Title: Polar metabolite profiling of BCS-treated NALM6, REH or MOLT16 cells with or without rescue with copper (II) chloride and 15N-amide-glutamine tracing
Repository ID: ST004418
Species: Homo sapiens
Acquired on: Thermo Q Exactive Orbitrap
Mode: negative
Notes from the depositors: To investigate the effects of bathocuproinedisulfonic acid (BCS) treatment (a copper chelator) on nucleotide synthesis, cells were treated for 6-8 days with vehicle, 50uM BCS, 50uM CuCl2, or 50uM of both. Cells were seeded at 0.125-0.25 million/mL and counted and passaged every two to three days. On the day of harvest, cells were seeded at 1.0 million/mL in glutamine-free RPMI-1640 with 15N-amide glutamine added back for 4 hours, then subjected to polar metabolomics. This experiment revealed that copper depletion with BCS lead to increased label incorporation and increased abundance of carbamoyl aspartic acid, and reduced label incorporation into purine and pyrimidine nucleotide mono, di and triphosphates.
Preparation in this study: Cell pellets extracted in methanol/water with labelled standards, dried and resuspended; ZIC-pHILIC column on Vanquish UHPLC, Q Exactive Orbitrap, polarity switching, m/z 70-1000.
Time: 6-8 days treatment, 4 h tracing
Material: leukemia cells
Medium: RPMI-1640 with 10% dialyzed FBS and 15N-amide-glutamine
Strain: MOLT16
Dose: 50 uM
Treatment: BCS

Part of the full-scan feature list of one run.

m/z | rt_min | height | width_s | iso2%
131.038 | 0.21 | 1.6e5 | 14 | -
106.042 | 0.24 | 1.5e6 | 47 | -
132.058 | 0.41 | 1.6e6 | 6 | -
109.042 | 0.41 | 1.5e6 | 23 | -
148.053 | 0.41 | 1.1e6 | 6 | -
145.054 | 0.41 | 9.3e5 | 6 | -
134.038 | 0.41 | 8.7e5 | 6 | -
120.058 | 0.41 | 8.6e5 | 6 | -
130.043 | 0.41 | 7.7e5 | 6 | -
136.053 | 0.41 | 7.6e5 | 6 | -
118.043 | 0.41 | 6.8e5 | 6 | -
133.054 | 0.41 | 6.8e5 | 6 | -
121.054 | 0.41 | 6.6e5 | 6 | -
163.064 | 0.41 | 6.5e5 | 6 | -
175.064 | 0.41 | 6.1e5 | 6 | -
171.069 | 0.41 | 6.1e5 | 6 | -
157.053 | 0.41 | 5.9e5 | 6 | -
122.038 | 0.41 | 5.7e5 | 6 | -
159.069 | 0.41 | 5.6e5 | 6 | -
162.069 | 0.41 | 5.3e5 | 6 | -
147.069 | 0.41 | 5.2e5 | 6 | -
123.058 | 0.41 | 5.0e5 | 6 | -
150.069 | 0.41 | 5.0e5 | 6 | -
121.042 | 0.41 | 4.6e5 | 6 | -
189.080 | 0.41 | 4.5e5 | 6 | -
124.053 | 0.41 | 4.2e5 | 6 | -
119.027 | 0.41 | 4.1e5 | 6 | -
160.053 | 0.41 | 4.0e5 | 6 | -
133.042 | 0.41 | 3.9e5 | 6 | -
135.069 | 0.41 | 3.8e5 | 6 | -
187.064 | 0.41 | 3.8e5 | 6 | -
144.058 | 0.41 | 3.5e5 | 6 | -
202.075 | 0.41 | 3.2e5 | 6 | -
186.080 | 0.41 | 3.2e5 | 6 | -
135.058 | 0.41 | 3.2e5 | 6 | -
149.048 | 0.41 | 3.2e5 | 6 | -
146.074 | 0.41 | 3.1e5 | 6 | -
177.080 | 0.41 | 3.1e5 | 6 | -
161.048 | 0.41 | 3.0e5 | 6 | -
172.064 | 0.41 | 2.7e5 | 6 | -
